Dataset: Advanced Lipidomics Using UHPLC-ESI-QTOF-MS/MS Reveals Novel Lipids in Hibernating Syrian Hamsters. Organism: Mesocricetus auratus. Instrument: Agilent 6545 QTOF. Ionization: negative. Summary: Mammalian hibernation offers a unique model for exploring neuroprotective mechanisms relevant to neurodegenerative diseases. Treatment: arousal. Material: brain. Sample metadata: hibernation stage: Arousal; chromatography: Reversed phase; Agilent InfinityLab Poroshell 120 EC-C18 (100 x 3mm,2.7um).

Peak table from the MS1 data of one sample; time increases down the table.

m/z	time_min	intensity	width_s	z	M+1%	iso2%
1178.545	11.32	7.2e2	9	-	-	-
646.503	11.33	2.2e3	7	1	53	63
663.569	11.33	1.4e3	7	-	-	-
666.511	11.33	1.3e3	7	-	-	-
656.548	11.33	1.1e3	7	1	55	-
654.566	11.34	2.6e3	7	1	54	-
593.531	11.34	9.6e2	7	-	-	-
638.571	11.34	8.8e2	6	-	-	-
682.552	11.34	6.7e2	3	-	-	-
664.517	11.35	1.2e3	8	1	57	-
722.593	11.35	7.2e2	5	-	-	-
847.794	11.35	7.1e2	5	-	-	-
981.649	11.36	2.9e3	5	1	53	20
182.969	11.36	7.1e2	9	-	-	-
1063.652	11.37	1.3e3	6	1	57	-
653.479	11.37	8.6e2	6	-	-	-
285.221	11.37	7.2e2	3	-	-	-
876.572	11.38	7.7e2	3	-	-	-
651.476	11.39	2.4e3	6	-	-	-
765.562	11.39	7.9e2	5	-	-	-
1145.654	11.39	7.7e2	6	-	-	-
1006.594	11.39	6.8e2	5	-	-	-
757.498	11.40	1.2e3	5	1	52	-
924.591	11.40	9.6e2	5	1	60	-
839.502	11.40	6.9e2	4	-	-	-
381.246	11.40	6.9e2	8	-	-	-
180.974	11.41	1.8e3	54	-	-	-
861.484	11.41	1.6e3	6	1	41	-
279.231	11.41	1.6e3	120	-	-	-
843.653	11.41	1.3e3	7	1	75	-
859.560	11.41	1.1e3	10	1	60	-
798.563	11.41	9.5e2	10	-	-	-
1148.617	11.41	2.2e3	6	1	62	30
823.582	11.41	1.7e3	5	-	-	-
596.529	11.41	9.5e2	8	1	56	-
898.644	11.41	9.4e2	7	-	-	-
943.487	11.41	9.1e2	6	1	53	-
979.644	11.41	9.1e2	7	-	-	-
1190.606	11.41	6.6e2	6	-	-	-
1060.642	11.42	9.2e2	5	1	52	-
976.635	11.42	9.0e2	4	1	65	-
960.572	11.42	7.4e2	10	-	-	-
884.563	11.42	6.7e2	3	-	-	-
667.598	11.43	3.9e3	7	1	49	13
910.624	11.43	1.4e3	5	1	59	-
905.585	11.43	1.3e3	14	1	54	-
253.216	11.43	1.1e3	51	-	-	-
938.653	11.44	2.4e3	4	-	-	-
515.446	11.44	1.1e3	6	-	-	-
1230.620	11.44	7.9e2	5	-	-	-
383.173	11.44	7.0e2	14	-	-	-
445.256	11.44	6.9e2	9	-	-	-
126.057	11.45	2.1e3	38	-	-	-
978.641	11.45	2.0e3	6	-	-	-
885.641	11.46	3.7e3	4	1	63	26
964.669	11.46	3.0e3	4	1	50	29
393.317	11.46	1.3e3	22	-	-	-
908.658	11.46	1.1e3	3	-	-	-
341.269	11.46	8.8e2	32	-	-	-
353.212	11.46	8.8e2	16	-	-	-
936.637	11.46	1.7e3	4	1	55	-
904.644	11.46	1.5e3	3	-	-	-
802.573	11.46	1.2e3	6	1	70	-
1046.671	11.46	1.1e3	4	1	56	-
1068.645	11.46	7.9e2	4	-	-	-
303.232	11.47	1.3e3	11	-	-	-
237.081	11.47	7.2e2	13	-	-	-
157.086	11.47	6.8e2	12	-	-	-
677.491	11.48	4.0e3	5	1	48	40
868.611	11.48	2.6e3	4	1	52	-
850.557	11.48	1.1e3	6	-	-	-
582.392	11.48	9.4e2	16	-	-	-
185.081	11.48	9.0e2	25	-	-	-
768.554	11.49	3.4e3	4	1	50	-
886.579	11.49	9.6e2	6	1	54	-
221.153	11.49	8.8e2	29	-	-	-
236.103	11.49	7.4e2	10	-	-	-
656.580	11.49	7.3e2	3	-	-	-
285.221	11.50	9.8e2	4	-	-	-
816.610	11.51	2.6e3	3	-	-	-
525.466	11.51	1.6e3	5	-	-	-
783.515	11.51	1.4e3	7	1	61	-
1040.578	11.51	1.4e3	5	1	60	-
661.523	11.51	1.3e3	9	1	54	-
800.542	11.51	1.1e3	5	-	-	-
922.658	11.51	1.1e3	6	1	60	-
1026.605	11.51	1.0e3	6	-	-	-
1216.620	11.51	9.4e2	7	-	-	-
772.585	11.51	8.9e2	5	-	-	-
958.575	11.51	3.0e3	5	1	50	-
932.646	11.51	2.6e3	4	1	49	-
887.500	11.51	1.9e3	8	1	52	-
950.606	11.51	1.4e3	8	1	61	-
1070.639	11.51	1.2e3	4	1	63	-
773.581	11.51	1.1e3	5	-	-	-
944.601	11.51	1.1e3	7	-	-	-
1013.622	11.51	1.1e3	4	-	-	-
871.620	11.51	7.6e2	6	-	-	-
453.284	11.51	7.6e2	14	-	-	-
970.507	11.51	7.3e2	4	-	-	-
764.558	11.52	3.2e3	5	1	53	-
780.634	11.52	2.6e3	5	1	44	-
866.650	11.52	8.9e2	3	-	-	-
865.517	11.52	8.9e2	6	-	-	-
1068.586	11.52	7.4e2	5	-	-	-
186.113	11.52	6.6e2	3	-	-	-
1174.633	11.53	4.1e3	7	1	58	21
986.584	11.53	1.5e3	6	1	52	55
582.386	11.53	1.3e3	2	-	-	-
1634.228	11.53	9.7e2	3	1	88	-
520.352	11.53	8.1e2	8	-	-	-
205.159	11.53	7.3e2	14	-	-	-
822.579	11.54	3.2e3	6	1	61	46
849.597	11.54	2.9e3	8	1	55	-
904.581	11.54	2.2e3	8	-	-	-
931.600	11.54	2.1e3	7	-	-	-
969.502	11.54	1.2e3	8	-	-	-
1256.635	11.54	1.1e3	8	1	61	-
683.525	11.54	6.6e2	3	-	-	-
282.251	11.55	3.3e3	408	-	-	-
257.238	11.55	3.2e3	54	-	-	-
878.637	11.55	2.5e3	5	1	59	-
405.285	11.55	9.7e2	28	-	-	-
1032.609	11.55	9.4e2	6	-	-	-
613.360	11.55	7.4e2	9	-	-	-
789.559	11.55	7.4e2	2	-	-	-
737.592	11.56	3.3e3	13	1	55	-
818.575	11.56	2.7e3	4	1	49	-
294.179	11.56	9.9e2	32	-	-	-
829.585	11.56	8.7e2	10	-	-	-
1298.624	11.56	7.3e2	6	-	-	-
269.247	11.56	4.2e3	406	-	-	-
418.325	11.56	7.2e2	29	-	-	-
223.082	11.56	6.9e2	3	-	-	-
676.584	11.57	4.7e3	4	1	44	-
983.018	11.57	2.5e3	8	-	-	-
1036.640	11.57	2.3e3	5	1	58	-
844.592	11.57	1.7e3	4	1	49	-
799.592	11.57	7.8e2	2	-	-	-
583.382	11.57	7.4e2	5	-	-	-
519.278	11.58	2.8e3	25	1	40	-
232.170	11.58	1.2e3	20	-	-	-
1118.641	11.58	1.2e3	6	1	58	-
381.244	11.58	8.8e2	9	-	-	-
854.632	11.59	2.1e3	4	1	53	-
996.656	11.59	2.0e3	4	1	66	36
383.315	11.59	2.0e3	33	-	-	-
1018.637	11.59	1.4e3	4	1	59	-
936.635	11.59	1.3e3	4	1	59	-
802.512	11.59	8.8e2	4	-	-	-
475.320	11.59	7.3e2	16	-	-	-
493.337	11.59	6.8e2	14	-	-	-
817.579	11.60	2.1e3	11	-	-	-
932.607	11.60	1.6e3	8	1	81	-
679.559	11.60	1.2e3	3	-	-	-
689.556	11.60	1.1e3	10	1	66	-
900.691	11.60	7.6e2	2	-	-	-
288.029	11.60	7.5e2	12	-	-	-
412.278	11.60	6.8e2	6	-	-	-
990.562	11.61	3.1e3	4	1	51	26
582.392	11.61	1.7e3	7	-	-	-
838.555	11.61	1.7e3	17	-	-	-
1072.565	11.61	1.7e3	5	1	52	-
396.315	11.61	1.4e3	24	-	-	-
425.426	11.61	1.1e3	8	-	-	-
884.664	11.61	1.1e3	5	-	-	-
830.572	11.61	9.3e2	3	-	-	-
127.075	11.61	8.4e2	23	-	-	-
1044.654	11.61	8.3e2	2	-	-	-
940.668	11.61	2.8e3	4	1	48	-
714.543	11.61	2.7e3	4	1	43	-
877.605	11.61	2.2e3	4	-	-	-
912.639	11.61	2.0e3	4	1	71	-
880.647	11.61	1.2e3	11	-	-	-
383.351	11.61	1.1e3	26	-	-	-
398.334	11.61	1.0e3	29	-	-	-
1022.672	11.61	9.9e2	2	-	-	-
920.559	11.61	9.3e2	15	-	-	-
958.627	11.61	9.3e2	2	-	-	-
797.559	11.61	9.0e2	8	-	-	-
666.295	11.61	8.8e2	4	-	-	-
524.333	11.61	8.0e2	15	-	-	-
1154.568	11.61	7.5e2	2	-	-	-
602.527	11.62	3.6e3	4	1	38	35
1054.644	11.62	1.5e3	2	-	-	-
921.647	11.62	7.9e2	3	-	-	-
1237.278	11.63	3.8e3	3	1	122	-
680.544	11.63	3.6e3	4	-	-	-
806.650	11.63	3.3e3	4	1	66	-
940.565	11.63	1.6e3	4	1	67	-
948.673	11.63	1.5e3	4	1	67	-
946.575	11.63	1.2e3	17	-	-	-
1016.577	11.63	1.0e3	4	1	65	-
868.001	11.63	8.6e2	52	-	-	-
1098.582	11.63	7.7e2	2	-	-	-
816.575	11.64	3.8e3	14	-	-	-
858.562	11.64	3.4e3	4	1	69	-
934.576	11.64	2.5e3	4	1	60	-
916.567	11.64	1.7e3	9	1	52	-
566.549	11.64	1.3e3	4	-	-	-
802.574	11.64	1.2e3	3	-	-	-
1030.638	11.64	1.0e3	3	-	-	-
926.653	11.65	4.2e3	4	1	50	-
834.562	11.65	3.1e3	15	1	51	-
898.625	11.65	2.2e3	3	1	68	-
369.300	11.65	1.8e3	50	-	-	-
948.634	11.65	1.2e3	2	-	-	-
689.548	11.65	1.2e3	4	-	-	-
944.606	11.65	9.4e2	4	1	63	-
998.568	11.65	7.6e2	7	-	-	-
924.638	11.66	3.8e3	3	1	52	-
551.484	11.66	3.2e3	4	1	40	-
1008.656	11.66	1.8e3	3	1	56	-
1056.654	11.66	1.8e3	4	1	62	-
896.656	11.66	1.7e3	3	1	56	-
975.651	11.66	1.1e3	4	-	-	-
823.567	11.66	9.1e2	2	-	-	-
740.558	11.66	4.3e3	4	1	49	-
395.313	11.66	4.2e3	41	-	-	-
1034.671	11.66	2.8e3	3	1	66	-
158.974	11.66	2.3e3	16	-	-	-
970.629	11.66	1.6e3	3	-	-	-
119.923	11.66	1.6e3	20	-	-	-
394.316	11.66	1.3e3	20	-	-	-
489.250	11.66	1.0e3	25	-	-	-
213.185	11.66	1.0e3	24	-	-	-
853.634	11.66	9.9e2	4	-	-	-
903.615	11.66	7.6e2	3	-	-	-
947.577	11.66	7.0e2	13	-	-	-
794.570	11.67	3.1e3	4	-	-	-
864.571	11.67	2.3e3	16	1	58	-
855.581	11.67	1.2e3	5	-	-	-
102.974	11.67	1.1e3	30	-	-	-
876.572	11.67	9.0e2	3	-	-	-
708.613	11.67	8.7e2	3	-	-	-
796.563	11.67	8.3e2	5	-	-	-
1094.636	11.67	8.2e2	2	-	-	-
120.039	11.67	7.9e2	9	-	-	-
710.565	11.67	7.8e2	8	-	-	-
990.651	11.68	4.5e3	3	1	57	26
702.603	11.68	3.5e3	4	-	-	-
705.576	11.68	1.8e3	6	-	-	-
764.559	11.68	1.5e3	3	-	-	-
444.261	11.68	1.4e3	15	-	-	-
1072.653	11.68	1.3e3	2	-	-	-
852.633	11.68	9.9e2	4	-	-	-
270.251	11.68	9.6e2	36	-	-	-
639.519	11.68	9.6e2	3	-	-	-
868.605	11.68	7.2e2	6	-	-	-
285.269	11.69	4.5e3	75	-	-	-
441.261	11.69	3.8e3	25	-	-	-
407.186	11.69	1.4e3	17	-	-	-
179.055	11.69	1.4e3	2	-	-	-
487.254	11.69	1.3e3	22	-	-	-
253.081	11.69	1.2e3	36	-	-	-
673.572	11.69	1.2e3	4	-	-	-
277.027	11.69	9.7e2	11	-	-	-
901.661	11.69	9.6e2	4	-	-	-
461.334	11.69	9.5e2	25	-	-	-
1104.257	11.69	9.4e2	2	-	-	-
902.595	11.69	9.2e2	3	-	-	-
1028.577	11.69	8.6e2	16	-	-	-
130.943	11.69	7.6e2	5	-	-	-
556.349	11.69	7.5e2	9	-	-	-
670.598	11.70	2.6e3	5	1	51	-
519.348	11.70	2.3e3	31	-	-	-
583.372	11.70	1.7e3	11	-	-	-
709.561	11.70	1.6e3	20	-	-	-
455.277	11.71	4.7e3	12	1	36	-
443.258	11.71	4.2e3	16	-	-	-
884.682	11.71	1.7e3	3	1	62	-
827.624	11.71	1.5e3	6	1	56	-
945.687	11.71	9.9e2	3	-	-	-
362.980	11.71	9.6e2	8	-	-	-
366.269	11.71	9.5e2	19	-	-	-
486.973	11.71	9.2e2	8	-	-	-
444.982	11.71	9.1e2	9	-	-	-
611.275	11.71	8.1e2	10	-	-	-
599.526	11.71	8.0e2	2	-	-	-
288.029	11.71	6.8e2	4	-	-	-
347.010	11.71	4.2e3	16	-	-	-
820.624	11.71	4.0e3	2	-	-	-
756.635	11.71	3.8e3	3	1	56	-
860.637	11.71	2.8e3	4	-	-	-
863.683	11.71	2.7e3	4	1	58	-
898.656	11.71	2.6e3	4	1	73	37
578.551	11.71	2.3e3	3	1	45	-
691.552	11.71	2.3e3	13	-	-	-
441.033	11.71	1.5e3	12	-	-	-
887.656	11.71	1.5e3	3	1	82	-
889.699	11.71	1.4e3	3	-	-	-
518.384	11.71	1.3e3	4	-	-	-
676.546	11.71	1.1e3	12	-	-	-
717.010	11.71	1.1e3	10	-	-	-
421.202	11.71	1.1e3	16	-	-	-
916.619	11.71	9.3e2	5	-	-	-
101.002	11.71	7.7e2	7	-	-	-
639.483	11.71	7.5e2	3	-	-	-
355.284	11.71	6.9e2	5	-	-	-
511.016	11.72	4.5e3	14	-	-	-
920.648	11.72	4.4e3	3	1	67	26
689.537	11.72	4.3e3	3	1	51	-
675.022	11.72	1.9e3	12	-	-	-
782.650	11.72	1.5e3	3	-	-	-
445.255	11.72	1.4e3	15	-	-	-
442.264	11.72	1.4e3	17	-	-	-
345.014	11.72	1.2e3	14	-	-	-
663.521	11.72	1.1e3	24	-	-	-
841.001	11.72	9.6e2	9	-	-	-
584.370	11.72	7.5e2	8	-	-	-
1004.025	11.72	7.4e2	6	-	-	-
582.370	11.73	3.7e3	15	-	-	-
593.019	11.73	3.7e3	12	-	-	-
397.331	11.73	3.2e3	39	-	-	-
429.013	11.73	2.2e3	15	-	-	-
652.587	11.73	2.1e3	5	1	53	-
116.972	11.73	1.9e3	13	-	-	-
447.269	11.73	1.8e3	13	-	-	-
297.278	11.73	1.8e3	47	-	-	-
934.664	11.73	1.5e3	5	-	-	-
183.004	11.73	1.4e3	17	-	-	-
671.557	11.73	1.2e3	4	1	70	-
551.023	11.73	1.1e3	12	-	-	-
427.017	11.73	9.5e2	16	-	-	-
557.345	11.73	9.3e2	10	-	-	-
725.563	11.73	6.8e2	7	-	-	-
482.298	11.74	3.6e3	12	1	44	20
836.658	11.74	3.1e3	4	1	53	-
974.655	11.74	2.7e3	3	1	76	-
659.480	11.74	2.7e3	3	1	50	29
411.347	11.74	2.3e3	41	1	38	-
457.275	11.74	2.1e3	12	1	42	-
555.348	11.74	1.8e3	11	-	-	-
918.669	11.74	1.7e3	3	1	51	-
608.561	11.74	1.6e3	3	-	-	-
668.586	11.74	1.4e3	3	-	-	-
799.012	11.74	1.3e3	11	-	-	-
789.623	11.74	9.9e2	5	-	-	-
602.527	11.74	9.6e2	2	-	-	-
242.175	11.74	8.8e2	50	-	-	-
483.021	11.74	8.6e2	6	-	-	-
568.975	11.74	8.0e2	7	-	-	-
757.020	11.74	7.8e2	5	-	-	-
628.575	11.74	6.7e2	2	-	-	-
886.593	11.75	4.3e3	5	1	59	23
796.582	11.75	2.3e3	5	1	67	-
968.595	11.75	2.0e3	6	1	66	-
143.991	11.75	1.7e3	11	-	-	-
700.481	11.75	1.3e3	28	-	-	-
871.576	11.75	1.2e3	3	-	-	-
1050.599	11.75	9.4e2	4	-	-	-
526.988	11.75	7.6e2	9	-	-	-
583.244	11.75	6.9e2	7	-	-	-
820.582	11.76	4.3e3	3	1	42	21
793.560	11.76	3.3e3	3	-	-	-
723.577	11.76	2.7e3	35	1	55	-
520.352	11.76	8.6e2	14	-	-	-
418.326	11.76	7.9e2	6	-	-	-
522.276	11.76	1.8e3	19	1	43	-
828.655	11.76	1.4e3	3	1	64	-
766.574	11.76	1.1e3	3	-	-	-
916.565	11.76	7.2e2	2	-	-	-
1106.586	11.77	4.1e3	3	1	51	20
650.302	11.77	2.7e3	5	1	34	-
565.438	11.77	2.5e3	4	1	41	45
857.647	11.77	2.5e3	5	-	-	-
863.554	11.77	2.3e3	4	-	-	-
836.534	11.77	2.2e3	3	1	44	-
794.650	11.77	1.7e3	3	1	72	-
1188.589	11.77	1.7e3	4	1	59	-
633.364	11.77	1.4e3	10	-	-	-
887.697	11.77	1.2e3	2	-	-	-
936.675	11.77	1.2e3	3	-	-	-
863.657	11.77	1.1e3	3	-	-	-
945.559	11.77	1.1e3	2	-	-	-
568.298	11.77	1.1e3	3	-	-	-
958.567	11.77	1.1e3	2	-	-	-
1230.577	11.77	1.0e3	2	-	-	-
304.047	11.77	9.8e2	54	-	-	-
628.319	11.77	9.7e2	3	-	-	-
807.602	11.77	8.6e2	4	-	-	-
205.159	11.77	8.6e2	6	-	-	-
678.602	11.77	8.2e2	2	-	-	-
890.585	11.77	7.1e2	3	-	-	-
856.295	11.77	6.7e2	2	-	-	-
830.625	11.78	3.5e3	5	1	60	-
685.496	11.78	3.2e3	3	1	39	40
904.653	11.78	2.7e3	3	1	59	-
699.477	11.78	2.4e3	27	-	-	-
819.576	11.78	2.3e3	3	-	-	-
918.537	11.78	1.2e3	3	1	68	-
157.122	11.78	1.1e3	22	-	-	-
876.557	11.78	1.0e3	2	-	-	-
792.326	11.78	8.8e2	3	-	-	-
833.630	11.78	8.1e2	2	-	-	-
237.080	11.78	8.1e2	3	-	-	-
802.574	11.79	3.2e3	3	1	59	-
732.305	11.79	1.6e3	4	-	-	-
134.893	11.79	1.4e3	4	-	-	-
814.307	11.79	1.2e3	4	-	-	-
